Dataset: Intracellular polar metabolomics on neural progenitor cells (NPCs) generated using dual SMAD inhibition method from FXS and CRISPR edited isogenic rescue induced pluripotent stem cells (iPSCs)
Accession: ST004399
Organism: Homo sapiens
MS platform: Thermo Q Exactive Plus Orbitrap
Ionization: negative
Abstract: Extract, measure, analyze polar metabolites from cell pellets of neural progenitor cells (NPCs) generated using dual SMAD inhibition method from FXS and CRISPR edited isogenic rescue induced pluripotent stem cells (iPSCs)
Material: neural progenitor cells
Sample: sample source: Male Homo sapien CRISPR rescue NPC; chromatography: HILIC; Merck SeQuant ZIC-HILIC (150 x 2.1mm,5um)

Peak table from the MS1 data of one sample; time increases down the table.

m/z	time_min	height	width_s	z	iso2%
115.039	2.81	6.9e5	24	-	-
95.013	2.81	1.5e5	214	-	-
126.055	2.81	1.2e5	162	-	-
171.077	2.81	9.4e4	21	-	-
94.003	2.86	4.5e5	9	-	-
115.014	2.86	2.1e5	9	-	-
153.030	2.86	1.6e5	49	-	-
136.014	2.86	1.2e5	27	-	-
76.987	2.86	1.0e5	6	-	-
154.061	2.86	1.0e5	7	-	-
219.088	2.86	9.1e4	17	-	-
195.905	2.86	8.4e4	9	-	-
140.045	2.88	2.4e5	30	-	-
141.066	2.88	1.6e5	51	-	-
106.048	2.88	8.8e4	7	-	-
164.057	2.88	8.6e4	7	-	-
123.901	2.88	8.5e4	57	-	-
187.081	2.88	8.1e4	13	-	-
195.067	2.88	8.1e4	7	-	-
98.948	2.91	8.4e5	7	-	-
187.062	2.91	5.7e5	49	-	-
100.945	2.91	3.2e5	7	-	-
188.093	2.91	2.4e5	49	-	-
217.072	2.91	1.4e5	49	-	-
160.070	2.91	1.0e5	27	-	-
192.077	2.91	8.8e4	6	-	-
197.057	2.91	8.1e4	11	-	-
427.290	2.93	1.5e5	22	-	-
143.070	2.93	1.2e5	74	-	-
426.287	2.98	5.7e5	23	-	-
148.043	2.98	1.5e5	31	-	-
209.045	2.98	1.3e5	26	-	-
84.044	2.98	8.2e4	7	-	-
116.034	3.00	2.0e5	116	-	-
192.049	3.00	1.8e5	24	-	-
97.065	3.00	1.1e5	26	-	-
207.088	3.00	8.8e4	10	-	-
134.041	3.00	8.2e4	46	-	-
190.965	3.03	1.0e5	7	-	-
192.981	3.03	8.6e4	6	-	-
128.932	3.05	5.5e5	6	-	-
135.011	3.05	1.9e5	90	-	-
133.991	3.05	1.3e5	17	-	-
117.927	3.08	8.9e4	19	-	-
147.055	3.10	1.6e5	51	-	-
252.100	3.10	1.4e5	11	-	-
188.038	3.10	8.9e4	9	-	-
155.045	3.10	8.9e4	33	-	-
125.034	3.12	7.9e5	23	-	-
84.019	3.12	1.7e5	4	-	-
79.029	3.12	1.6e5	11	-	-
189.041	3.12	1.2e5	30	-	-
220.083	3.12	1.1e5	4	-	-
153.066	3.12	9.8e4	50	-	-
154.050	3.12	9.0e4	13	-	-
221.068	3.12	8.5e4	4	-	-
176.020	3.15	1.2e5	14	-	-
96.984	3.15	1.1e5	50	-	-
277.060	3.15	1.0e5	13	-	-
194.905	3.17	6.7e5	110	-	-
248.973	3.17	6.6e5	196	-	-
79.956	3.17	1.6e5	120	-	-
352.041	3.17	1.0e5	16	-	-
241.083	3.18	4.0e5	19	-	-
86.939	3.19	8.5e5	11	-	-
116.927	3.19	6.9e5	112	-	-
191.057	3.19	4.9e5	33	-	-
364.020	3.19	1.5e5	27	-	-
219.088	3.19	1.2e5	17	-	-
136.998	3.19	1.2e5	83	-	-
103.002	3.19	8.9e4	11	-	-
140.071	3.19	8.7e4	7	-	-
239.105	3.22	2.4e5	4	-	-
195.905	3.22	1.2e5	80	-	-
152.034	3.22	1.0e5	169	-	-
106.048	3.22	1.0e5	19	-	-
90.970	3.22	7.9e4	11	-	-
146.024	3.24	1.1e5	210	-	-
100.984	3.24	9.2e4	44	-	-
167.045	3.24	8.8e4	7	-	-
120.995	3.27	5.6e5	110	-	-
158.046	3.27	5.0e5	9	-	-
185.082	3.27	4.9e5	16	-	-
116.024	3.27	4.9e5	9	-	-
225.089	3.27	4.5e5	6	-	-
188.057	3.27	4.0e5	10	-	-
200.057	3.27	3.9e5	9	-	-
147.030	3.27	3.3e5	9	-	-
228.089	3.27	3.0e5	9	-	-
177.041	3.27	2.7e5	37	-	-
155.035	3.27	2.6e5	14	-	-
169.051	3.27	2.5e5	10	-	-
230.104	3.27	2.2e5	3	-	-
100.998	3.27	2.1e5	7	-	-
255.100	3.27	2.0e5	6	-	-
232.084	3.27	1.9e5	3	-	-
213.078	3.27	1.7e5	33	-	-
242.104	3.27	1.7e5	6	-	-
229.084	3.27	1.7e5	5	-	-
84.019	3.27	1.7e5	4	-	-
